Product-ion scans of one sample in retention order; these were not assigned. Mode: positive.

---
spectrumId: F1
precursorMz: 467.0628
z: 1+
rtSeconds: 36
MZ: [110.0714, 112.0508, 129.1023, 140.0166, 152.0569, 162.0220, 191.0928, 243.0440, 304.9970, 320.0091, 359.0205, 377.0309, 378.0338, 395.0412, 405.0256, 423.0365, 449.0505, 449.2156]
I: [0.11, 0.05, 0.08, 0.07, 0.06, 0.36, 0.08, 0.06, 0.06, 0.12, 0.05, 1.00, 0.09, 0.06, 0.69, 0.31, 0.06, 0.05]

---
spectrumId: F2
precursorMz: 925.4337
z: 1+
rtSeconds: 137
MZ: [227.1031, 284.1237, 377.1465, 397.1836, 415.1943, 440.2251, 475.2056, 495.1853, 512.2098, 592.2361, 596.3402, 794.3423, 795.3277, 810.4720, 812.3549, 813.3559, 908.4108, 925.4374]
I: [0.02, 0.03, 0.01, 0.02, 0.02, 0.03, 0.02, 0.02, 0.18, 0.02, 0.02, 0.03, 0.04, 0.02, 0.10, 0.02, 0.02, 1.00]

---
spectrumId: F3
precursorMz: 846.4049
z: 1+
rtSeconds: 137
MZ: [129.1022, 174.0584, 215.1393, 226.1187, 230.0772, 243.1451, 323.1352, 341.1457, 344.1929, 403.1284, 459.2202, 514.1949, 531.2229, 570.2343, 614.2605, 615.2458, 632.2712, 633.2722]
I: [0.44, 0.16, 0.27, 0.23, 0.36, 0.18, 0.62, 0.49, 0.21, 0.18, 0.16, 0.18, 0.17, 0.87, 0.45, 0.16, 1.00, 0.17]

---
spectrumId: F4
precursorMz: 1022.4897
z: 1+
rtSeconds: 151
MZ: [129.1021, 283.1401, 325.1880, 397.1838, 415.1953, 440.2253, 468.2448, 512.2095, 592.2371, 663.2739, 792.4269, 794.3430, 879.4321, 890.3994, 907.4268, 925.4350, 926.4355, 1022.4899]
I: [0.01, 0.02, 0.01, 0.02, 0.01, 0.03, 0.01, 0.13, 0.02, 0.02, 0.01, 0.03, 0.03, 0.02, 0.04, 0.06, 0.02, 1.00]

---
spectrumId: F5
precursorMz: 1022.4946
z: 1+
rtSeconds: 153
MZ: [283.1398, 325.1880, 355.1619, 397.1840, 468.2468, 512.2101, 555.2756, 592.2365, 603.2631, 679.7567, 792.4235, 879.4299, 890.4025, 891.4044, 907.4268, 925.4361, 1005.4665, 1022.4904]
I: [0.02, 0.04, 0.02, 0.02, 0.01, 0.12, 0.01, 0.02, 0.02, 0.01, 0.02, 0.02, 0.02, 0.02, 0.05, 0.04, 0.02, 1.00]

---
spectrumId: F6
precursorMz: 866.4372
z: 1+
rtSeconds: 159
MZ: [157.1336, 185.1285, 215.1028, 215.1392, 231.0977, 233.1135, 286.1762, 312.1555, 320.1455, 360.1556, 385.2448, 386.2474, 419.2141, 454.2671, 472.2769, 597.3246, 615.3351, 644.3610]
I: [0.12, 0.25, 0.16, 0.07, 0.13, 0.12, 0.39, 0.09, 0.19, 0.09, 1.00, 0.11, 0.19, 0.06, 0.29, 0.15, 0.20, 0.07]

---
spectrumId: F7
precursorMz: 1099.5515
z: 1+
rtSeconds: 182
MZ: [157.1337, 185.1285, 201.1233, 219.1130, 260.1242, 286.1761, 288.1554, 348.1558, 359.1924, 385.2448, 472.2769, 536.2352, 555.3143, 573.3251, 644.3618, 645.3648, 791.4302, 920.4727]
I: [0.09, 0.14, 0.09, 0.10, 0.14, 0.26, 0.16, 0.09, 0.13, 0.64, 0.18, 0.12, 0.14, 0.21, 1.00, 0.12, 0.22, 0.23]

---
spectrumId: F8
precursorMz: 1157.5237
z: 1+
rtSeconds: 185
MZ: [256.1447, 283.1402, 284.1243, 284.1396, 341.1608, 396.2251, 398.1672, 428.1941, 483.2566, 494.2238, 511.2510, 550.2259, 612.2397, 629.2677, 630.2510, 647.2789, 648.2815, 760.3603]
I: [0.10, 0.09, 0.07, 0.24, 0.14, 0.12, 0.24, 0.09, 0.06, 0.07, 0.30, 0.06, 0.06, 0.10, 0.15, 1.00, 0.11, 0.07]

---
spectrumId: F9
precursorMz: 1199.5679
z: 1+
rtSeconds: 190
MZ: [147.0764, 185.1284, 201.1234, 260.1241, 286.1763, 288.1553, 294.1448, 359.1926, 365.1820, 385.2447, 389.2036, 407.1919, 472.2769, 553.2625, 555.3141, 573.3248, 644.3616, 791.4301]
I: [0.22, 0.11, 0.08, 0.14, 0.24, 0.14, 0.21, 0.13, 0.11, 0.55, 0.09, 0.09, 0.16, 0.10, 0.13, 0.19, 1.00, 0.25]

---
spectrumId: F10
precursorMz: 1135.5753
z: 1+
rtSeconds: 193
MZ: [118.8456, 130.8727, 275.9428, 281.2055, 283.1401, 352.6638, 361.8391, 409.2052, 441.1700, 495.1838, 512.2107, 607.4633, 741.1116, 890.4084, 1022.4942, 1135.5740]
I: [0.02, 0.01, 0.02, 0.02, 0.02, 0.02, 0.02, 0.02, 0.02, 0.02, 0.11, 0.02, 0.03, 0.02, 0.03, 1.00]

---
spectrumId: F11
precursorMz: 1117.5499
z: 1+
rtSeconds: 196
MZ: [185.1287, 201.1233, 237.1234, 260.1242, 286.1758, 288.1557, 359.1927, 385.2449, 389.2033, 460.2395, 472.2770, 495.2811, 555.3153, 573.3246, 626.3484, 644.3621, 645.3662, 806.4122]
I: [0.12, 0.07, 0.15, 0.11, 0.23, 0.23, 0.13, 0.62, 0.08, 0.07, 0.22, 0.07, 0.11, 0.36, 0.07, 1.00, 0.13, 0.09]

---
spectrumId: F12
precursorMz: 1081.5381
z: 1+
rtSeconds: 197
MZ: [185.1287, 189.0870, 201.1234, 219.1129, 260.1243, 286.1762, 288.1555, 347.1720, 359.1928, 385.2448, 389.2032, 472.2767, 555.3138, 573.3244, 626.3514, 644.3617, 645.3644, 791.4307]
I: [0.17, 0.08, 0.09, 0.11, 0.19, 0.23, 0.18, 0.10, 0.13, 0.61, 0.07, 0.21, 0.10, 0.18, 0.08, 1.00, 0.13, 0.17]

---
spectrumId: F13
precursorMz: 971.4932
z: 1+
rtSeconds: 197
MZ: [157.1339, 185.1287, 201.1234, 237.1236, 260.1242, 286.1763, 288.1555, 359.1930, 385.2449, 389.2036, 454.2661, 460.2407, 472.2771, 555.3139, 573.3252, 626.3519, 644.3621, 645.3655]
I: [0.09, 0.17, 0.07, 0.18, 0.16, 0.29, 0.22, 0.18, 0.78, 0.10, 0.06, 0.10, 0.24, 0.13, 0.28, 0.07, 1.00, 0.14]

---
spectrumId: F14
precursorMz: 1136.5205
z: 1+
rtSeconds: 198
MZ: [155.0817, 201.1235, 284.1242, 312.1558, 369.2136, 397.2083, 429.2341, 468.2819, 478.2664, 496.2769, 593.2944, 610.3199, 625.3195, 709.3900, 807.4224, 825.4359, 826.4390, 923.4113]
I: [0.10, 0.07, 0.59, 0.09, 0.28, 0.73, 0.09, 0.13, 0.09, 0.38, 0.08, 0.13, 0.14, 0.10, 0.08, 1.00, 0.13, 0.22]

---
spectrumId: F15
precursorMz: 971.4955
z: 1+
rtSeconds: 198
MZ: [157.1338, 185.1284, 189.0872, 201.1239, 237.1235, 260.1245, 286.1764, 288.1558, 359.1929, 385.2449, 387.1878, 389.2039, 460.2411, 472.2775, 555.3155, 573.3248, 644.3621, 645.3644]
I: [0.09, 0.16, 0.09, 0.09, 0.17, 0.14, 0.33, 0.20, 0.21, 0.77, 0.10, 0.10, 0.10, 0.24, 0.12, 0.22, 1.00, 0.11]

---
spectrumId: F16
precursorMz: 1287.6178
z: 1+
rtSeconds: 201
MZ: [147.0765, 185.1283, 286.1767, 294.1453, 302.1351, 385.2444, 401.2034, 421.2092, 449.2020, 472.2768, 495.2813, 595.2718, 597.3246, 615.3369, 668.3610, 686.3726, 815.4299, 833.4408]
I: [0.21, 0.11, 0.21, 0.40, 0.31, 0.40, 0.18, 0.11, 0.24, 0.15, 0.17, 0.32, 0.19, 0.41, 0.16, 1.00, 0.18, 0.59]

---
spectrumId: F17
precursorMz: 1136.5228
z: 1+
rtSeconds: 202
MZ: [155.0817, 284.1241, 312.1560, 342.2025, 369.2138, 397.2086, 429.2346, 468.2816, 496.2762, 582.3276, 593.2944, 610.3201, 625.3209, 709.3873, 807.4170, 825.4363, 826.4418, 923.4103]
I: [0.07, 0.47, 0.10, 0.07, 0.27, 0.59, 0.07, 0.10, 0.36, 0.09, 0.10, 0.16, 0.19, 0.07, 0.08, 1.00, 0.19, 0.18]

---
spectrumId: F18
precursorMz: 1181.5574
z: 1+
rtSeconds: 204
MZ: [157.1338, 185.1287, 189.0868, 219.1130, 260.1243, 286.1761, 288.1556, 359.1936, 385.2446, 472.2763, 535.2509, 555.3168, 573.3257, 626.3503, 644.3618, 645.3638, 791.4302, 906.4296]
I: [0.10, 0.11, 0.09, 0.14, 0.19, 0.26, 0.13, 0.12, 0.49, 0.19, 0.10, 0.10, 0.22, 0.10, 1.00, 0.09, 0.20, 0.09]

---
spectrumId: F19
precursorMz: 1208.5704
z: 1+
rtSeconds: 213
MZ: [188.0023, 283.1402, 397.1844, 440.2258, 477.4278, 485.4650, 495.1819, 512.2096, 592.2382, 608.3365, 765.9436, 879.4352, 907.4245, 910.3668, 968.4908, 1022.4905, 1208.5693]
I: [0.02, 0.03, 0.01, 0.02, 0.02, 0.02, 0.02, 0.15, 0.01, 0.02, 0.01, 0.03, 0.03, 0.01, 0.02, 0.05, 1.00]

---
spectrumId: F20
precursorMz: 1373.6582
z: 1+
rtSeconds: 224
MZ: [167.0817, 212.1030, 229.1548, 325.1868, 350.1342, 440.2513, 454.1954, 498.1976, 516.2083, 534.2198, 605.2565, 647.3044, 803.3177, 821.3309, 863.3766, 898.3921, 916.3993, 934.4122]
I: [0.14, 0.50, 1.00, 0.06, 0.07, 0.40, 0.08, 0.07, 0.12, 0.45, 0.08, 0.08, 0.06, 0.13, 0.06, 0.10, 0.10, 0.12]

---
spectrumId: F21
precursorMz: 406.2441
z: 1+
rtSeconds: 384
MZ: [101.0596, 109.0648, 109.1010, 111.0805, 113.0597, 115.0755, 123.0805, 127.0755, 169.0862, 217.0974, 218.1006, 232.0972, 276.1803, 329.1861, 332.1346, 333.1364, 388.1966]
I: [0.03, 0.05, 0.03, 0.05, 0.05, 0.05, 0.07, 0.03, 0.07, 1.00, 0.05, 0.07, 0.04, 0.22, 0.10, 0.04, 0.06]

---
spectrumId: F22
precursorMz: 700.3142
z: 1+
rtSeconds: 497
MZ: [659.2876, 660.2908, 700.3142]
I: [1.00, 0.21, 0.19]

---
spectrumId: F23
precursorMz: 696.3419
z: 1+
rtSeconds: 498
MZ: [525.1801, 526.1841, 554.4859, 555.4891, 581.2431, 582.2463, 637.3057, 638.3090]
I: [0.29, 0.04, 0.21, 0.06, 1.00, 0.17, 0.30, 0.07]

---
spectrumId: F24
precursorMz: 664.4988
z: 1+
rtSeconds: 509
MZ: [109.1012, 111.1168, 123.1168, 439.2039, 495.2661, 496.2693, 523.4722, 524.4753, 551.3288, 552.3318, 607.3897]
I: [0.05, 0.04, 0.05, 0.03, 0.22, 0.14, 1.00, 0.23, 0.11, 0.11, 0.03]

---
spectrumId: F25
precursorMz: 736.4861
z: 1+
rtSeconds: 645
MZ: [158.9642, 167.9797, 185.9903, 226.9516, 315.2269, 401.2063, 423.1880, 429.2378, 444.2493, 466.2307, 494.2618, 581.5144, 593.5139, 594.5172, 595.5219, 693.4444, 694.4476, 736.4866]
I: [0.01, 0.09, 0.04, 0.03, 0.02, 0.06, 0.01, 0.03, 0.01, 0.09, 0.02, 0.05, 0.01, 0.11, 0.07, 0.04, 0.01, 1.00]

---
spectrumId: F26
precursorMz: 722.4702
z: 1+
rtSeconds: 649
MZ: [109.1012, 167.9798, 185.9902, 301.2112, 327.2905, 401.2067, 415.2223, 444.2494, 466.2309, 480.2484, 537.4866, 579.4981, 580.5018, 580.5399, 581.5112, 582.5160, 679.4288, 722.4711]
I: [0.02, 0.12, 0.04, 0.02, 0.02, 0.07, 0.02, 0.01, 0.09, 0.02, 0.01, 0.03, 0.19, 0.08, 0.39, 0.07, 0.05, 1.00]

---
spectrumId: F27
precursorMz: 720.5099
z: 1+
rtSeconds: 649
MZ: [109.1012, 111.1168, 123.1169, 135.1168, 137.1325, 251.2370, 325.2737, 329.2690, 339.2893, 578.5233, 579.4977, 579.5358, 580.5011, 580.5392]
I: [0.07, 0.04, 0.04, 0.04, 0.03, 0.04, 0.06, 0.03, 0.05, 0.07, 1.00, 0.39, 0.21, 0.08]

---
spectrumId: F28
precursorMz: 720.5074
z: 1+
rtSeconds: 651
MZ: [109.1012, 121.1012, 123.1169, 135.1166, 251.2373, 265.2524, 325.2737, 339.2896, 565.5212, 578.5234, 579.4977, 579.5359, 580.5012, 580.5392]
I: [0.06, 0.03, 0.05, 0.03, 0.04, 0.03, 0.06, 0.05, 0.03, 0.06, 1.00, 0.38, 0.19, 0.07]

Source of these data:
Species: Streptomyces sp.
MS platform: Q Exactive
Medium: ISP-2 agar
Method: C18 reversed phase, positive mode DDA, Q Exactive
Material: culture extract
Time: 14 days
Extract: methanol
Title: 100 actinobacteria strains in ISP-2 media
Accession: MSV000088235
